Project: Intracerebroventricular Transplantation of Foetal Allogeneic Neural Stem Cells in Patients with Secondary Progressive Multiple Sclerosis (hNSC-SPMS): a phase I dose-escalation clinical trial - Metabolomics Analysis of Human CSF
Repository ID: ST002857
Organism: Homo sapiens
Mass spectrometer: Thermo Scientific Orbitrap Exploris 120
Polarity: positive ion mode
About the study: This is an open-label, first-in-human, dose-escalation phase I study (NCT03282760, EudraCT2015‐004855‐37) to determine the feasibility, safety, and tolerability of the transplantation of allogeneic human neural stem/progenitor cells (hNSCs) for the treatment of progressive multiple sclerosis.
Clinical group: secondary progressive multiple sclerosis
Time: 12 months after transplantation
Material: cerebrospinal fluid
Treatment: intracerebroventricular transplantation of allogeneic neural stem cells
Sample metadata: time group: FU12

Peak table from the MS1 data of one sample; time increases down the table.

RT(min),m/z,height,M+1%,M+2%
0.04,89.008,3.2e5,-,-
0.04,249.957,4.6e4,-,-
0.04,304.892,1.0e5,-,-
0.05,98.014,5.8e5,-,-
0.05,68.993,4.7e5,-,-
0.05,285.894,8.1e4,-,-
0.05,149.988,7.5e4,-,-
0.05,235.960,6.6e4,-,-
0.05,90.007,3.1e5,-,-
0.05,180.990,2.4e5,-,-
0.05,154.967,2.2e5,-,-
0.05,116.524,1.4e5,-,-
0.05,138.480,1.3e5,-,-
0.05,188.000,1.2e5,-,-
0.05,181.988,1.1e5,-,-
0.05,200.000,9.3e4,-,-
0.05,101.011,8.5e4,-,-
0.05,508.189,7.0e4,-,-
0.05,456.168,7.0e4,-,-
0.05,125.530,5.2e4,-,-
0.05,295.871,4.1e4,-,-
0.06,287.889,4.5e5,-,-
0.06,126.972,3.4e5,-,-
0.06,109.023,3.4e5,-,-
0.06,195.993,2.8e5,-,-
0.06,139.963,2.7e5,-,-
0.06,99.011,2.3e5,-,-
0.06,167.999,2.3e5,-,-
0.06,105.016,1.3e5,-,-
0.06,160.964,1.2e5,-,-
0.06,178.991,1.0e5,-,-
0.06,582.208,1.0e5,38,-
0.06,142.959,9.9e4,-,-
0.06,328.916,9.7e4,-,-
0.06,98.016,7.7e4,-,-
0.06,331.916,7.0e4,-,-
0.06,112.520,6.4e4,-,-
0.06,181.996,5.9e4,-,-
0.06,476.322,5.6e4,-,-
0.06,125.964,5.2e4,-,-
0.06,78.500,5.0e4,-,-
0.06,200.996,5.0e4,-,-
0.06,239.995,4.6e4,-,-
0.06,290.887,3.9e4,-,-
0.06,156.042,3.9e4,-,-
0.06,112.528,4.3e5,-,-
0.06,448.291,2.5e5,29,-
0.06,140.962,1.1e5,-,-
0.06,157.974,1.1e5,-,-
0.06,183.986,1.1e5,-,-
0.06,201.991,1.1e5,-,-
0.06,119.029,8.8e4,-,-
0.06,179.493,7.0e4,-,-
0.06,86.006,7.0e4,-,-
0.06,89.011,6.1e4,-,-
0.06,155.991,4.9e4,-,-
0.06,247.943,4.7e4,-,-
0.06,373.105,4.5e4,-,-
0.07,110.522,5.0e5,-,-
0.07,102.128,2.7e5,-,-
0.07,100.014,2.1e5,-,-
0.07,174.953,1.2e5,-,-
0.07,101.012,8.7e4,-,-
0.07,114.964,8.3e4,-,-
0.07,172.006,7.0e4,-,-
0.07,178.975,6.5e4,-,-
0.07,129.979,6.0e4,-,-
0.07,113.029,5.6e4,-,-
0.07,177.980,4.9e4,-,-
0.07,264.873,4.4e4,-,-
0.07,286.892,3.9e4,-,-
0.07,259.029,3.9e4,-,-
0.07,172.956,3.1e5,-,-
0.07,305.899,1.1e5,-,-
0.07,112.967,9.5e4,-,-
0.07,152.995,6.9e4,-,-
0.07,77.001,6.7e4,-,-
0.07,87.506,5.4e4,-,-
0.07,158.972,4.7e4,-,-
0.07,197.985,4.6e4,-,-
0.07,119.517,4.5e4,-,-
0.07,160.970,4.5e4,-,-
0.08,111.969,1.9e5,-,-
0.08,318.887,6.5e4,-,-
0.08,191.962,4.0e4,-,-
0.08,143.959,1.2e5,-,-
0.08,117.530,5.8e4,-,-
0.08,181.996,5.7e4,-,-
0.08,234.132,5.5e4,-,-
0.08,656.227,5.0e4,-,-
0.09,141.091,4.0e4,-,-
0.10,108.015,1.1e5,-,-
0.10,155.975,8.5e4,-,-
0.10,101.012,8.0e4,-,-
0.10,296.038,5.1e4,-,-
0.11,224.988,5.4e4,-,-
0.12,485.812,8.3e4,-,-
0.12,101.012,8.4e4,-,-
0.13,112.520,5.5e4,-,-
0.14,68.993,3.0e5,-,-
